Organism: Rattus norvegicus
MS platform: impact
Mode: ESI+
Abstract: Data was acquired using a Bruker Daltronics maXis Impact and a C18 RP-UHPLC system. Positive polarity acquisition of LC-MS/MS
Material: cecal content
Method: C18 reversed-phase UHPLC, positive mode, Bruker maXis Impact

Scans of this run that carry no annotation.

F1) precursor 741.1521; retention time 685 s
strong (>30%): 741.1542
medium (5-30%): 87.0415 151.0804 157.1199 186.1224 389.2428 403.2399 438.2801 467.3037 490.3030 505.3234 621.4036 679.4453 737.4863

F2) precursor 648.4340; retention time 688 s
strong (>30%): 648.4330
medium (5-30%): 389.2445 447.2858 505.3276 563.3718
weak (<5%): 117.0892 186.1220 331.2023 380.2402 409.2603 438.2786 438.7787 467.2989 621.4073

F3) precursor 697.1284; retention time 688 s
strong (>30%): 697.1324
medium (5-30%): 90.9760 117.0896 158.9639 226.9483 447.2824
weak (<5%): 87.0447 175.1281 380.2437 419.2601 453.2806 505.3201 593.3738 621.4126

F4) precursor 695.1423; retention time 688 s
strong (>30%): 87.0421 99.0802 117.0892 158.9624 226.9455 389.2454 419.2550 453.2880 467.3086 505.3246 540.3568 593.3765 692.4589 692.7937

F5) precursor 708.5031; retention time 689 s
strong (>30%): 99.0787 117.0891 175.1303 380.2399 409.2610 417.2608 446.2678 447.2837 467.3027 562.3577 563.3738 621.4219 705.4612 706.7975

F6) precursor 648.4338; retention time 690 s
strong (>30%): 648.4325
medium (5-30%): 117.0886 438.2821 447.2827 505.3235
weak (<5%): 99.0805 175.1303 380.2415 389.2417 409.2609 467.3017 563.3664 645.6651 645.9251

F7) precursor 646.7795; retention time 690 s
strong (>30%): 117.0910 175.1299 186.1201 313.1953 380.2332 389.2447 409.2614 438.2827 447.2860 467.3004 496.3237 505.3215 563.3634 621.4033

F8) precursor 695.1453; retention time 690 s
strong (>30%): 117.0890 157.1204 175.1307 190.8996 226.9466 380.2379 395.2480 409.2607 438.2785 447.2802 453.2908 477.3003 505.3318 692.4631

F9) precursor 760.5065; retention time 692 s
strong (>30%): 760.5028
medium (5-30%): 117.0896 151.0855 157.1183 158.9623 175.1319 216.9212 226.9489 361.2220 389.2406 463.2876 511.3265 711.4775 756.9794

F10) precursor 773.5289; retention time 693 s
strong (>30%): 87.0410 117.0907 158.9619 175.1285 226.9477 230.9803 396.2324 483.3013 583.3868 723.4780 770.1699 770.5217

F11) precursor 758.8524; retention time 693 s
strong (>30%): 117.0900 157.1194 158.9616 175.1290 216.9214 226.9462 233.1715 438.2862 468.2990 563.3847 755.4904 756.1587 756.4894 756.9843

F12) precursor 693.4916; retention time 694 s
strong (>30%): 87.0440 117.0900 175.1313 380.2415 389.2455 395.2444 424.2704 438.2828 447.2918 453.2826 511.3380 535.3365 563.3718 691.4507

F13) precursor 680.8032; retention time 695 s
strong (>30%): 117.0904 158.9624 186.1197 216.9161 226.9473 344.2091 409.2553 431.2773 491.3157 621.4147 649.4297 677.4043 677.4483 678.4075

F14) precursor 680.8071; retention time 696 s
strong (>30%): 117.0885 158.9684 175.1299 373.2374 402.2551 409.2648 447.2890 607.4001 621.3983 665.4395 677.3984 677.4495 678.4354 678.7009

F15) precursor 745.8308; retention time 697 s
strong (>30%): 745.8297
medium (5-30%): 99.0802 177.1095 679.4460
weak (<5%): 107.9651 191.1252 233.1677 410.7512 438.2864 439.2701 447.2798 554.3669 697.1329 744.1531

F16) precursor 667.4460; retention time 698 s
strong (>30%): 667.4448
medium (5-30%): 117.0906 158.9606 186.1220 226.9496 389.2458 409.2639 438.2869 447.2894 563.3669 648.1122
weak (<5%): 233.1696 496.3306 621.4030

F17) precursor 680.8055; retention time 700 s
strong (>30%): 117.0891 331.2068 375.2305 389.2471 431.2753 438.2827 447.2920 460.7898 467.8119 505.3257 549.3505 621.4071 665.4318 677.4296

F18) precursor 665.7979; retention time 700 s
strong (>30%): 158.9636 186.1219 226.9491 447.2825 662.7690 663.1077 663.4408
medium (5-30%): 87.0429 175.1298 380.2436 438.2836 496.3297 505.3248 525.3386

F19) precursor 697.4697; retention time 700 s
strong (>30%): 697.4697
medium (5-30%): 90.9753 99.0797 117.0877 158.9622 190.8977 226.9497 294.9341 337.7058 409.2695 447.2763 453.2937 505.3246 680.4454

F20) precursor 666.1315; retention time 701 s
strong (>30%): 117.0899 158.9622 226.9491 389.2484 409.2628 438.2810 447.2837 467.3032 505.3243 554.3705 563.3646 621.4080 663.4354
medium (5-30%): 175.1302

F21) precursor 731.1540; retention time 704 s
strong (>30%): 731.1562
medium (5-30%): 158.9613 226.9462
weak (<5%): 87.0429 117.0904 380.2445 424.2775 438.2830 447.2852 505.3228 554.3644 591.3894 591.8865 727.9622

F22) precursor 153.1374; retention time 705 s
strong (>30%): 153.1366
medium (5-30%): 96.0804 98.0821
weak (<5%): 125.1042

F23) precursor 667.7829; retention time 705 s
strong (>30%): 667.7822
medium (5-30%): 117.0898 226.9484 389.2509 409.2667 438.2807 447.2875 505.3320
weak (<5%): 158.9627 371.2316 380.2414 467.3057 563.3726 621.4108

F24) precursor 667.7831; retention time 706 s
strong (>30%): 667.7825
medium (5-30%): 226.9489 438.2828
weak (<5%): 117.0898 158.9624 380.2381 389.2448 409.2619 447.2856 467.3088 505.3308 554.3687 563.3704 621.4086

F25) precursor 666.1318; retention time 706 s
strong (>30%): 90.9771 117.0907 158.9623 226.9478 380.2405 389.2485 409.2643 409.7639 438.2930 447.2917 467.3016 505.3287 563.3676 621.4111

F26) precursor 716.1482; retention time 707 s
strong (>30%): 716.1451
medium (5-30%): 157.1038 226.9479 395.2478 438.2839 438.7795 482.3138 593.3754 667.7803 679.4380 709.4584
weak (<5%): 158.9599 175.1337 234.1724

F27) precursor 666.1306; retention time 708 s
strong (>30%): 117.0893 158.9620 175.1308 226.9484 389.2452 409.2656 409.7662 438.2819 447.2886 467.3048 496.3253 505.3280 563.3671 621.4070

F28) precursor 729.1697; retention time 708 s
strong (>30%): 685.4246 686.4308
medium (5-30%): 158.9617 226.9464 431.2753 438.7847 504.3228 505.3251 562.3690 668.1203 679.4484 682.1268 687.4409 727.4593

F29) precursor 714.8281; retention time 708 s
strong (>30%): 117.0902 175.1290 226.9490 233.1759 389.2470 424.2695 447.2830 453.2874 477.3009 482.3056 511.3275 535.3336 667.4401 709.4673

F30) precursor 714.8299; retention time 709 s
strong (>30%): 117.0894 243.9395 395.2484 438.2833 447.2874 489.3179 563.3654 593.3863 621.4129 667.4587 667.7882 679.4481 709.4594 711.8094
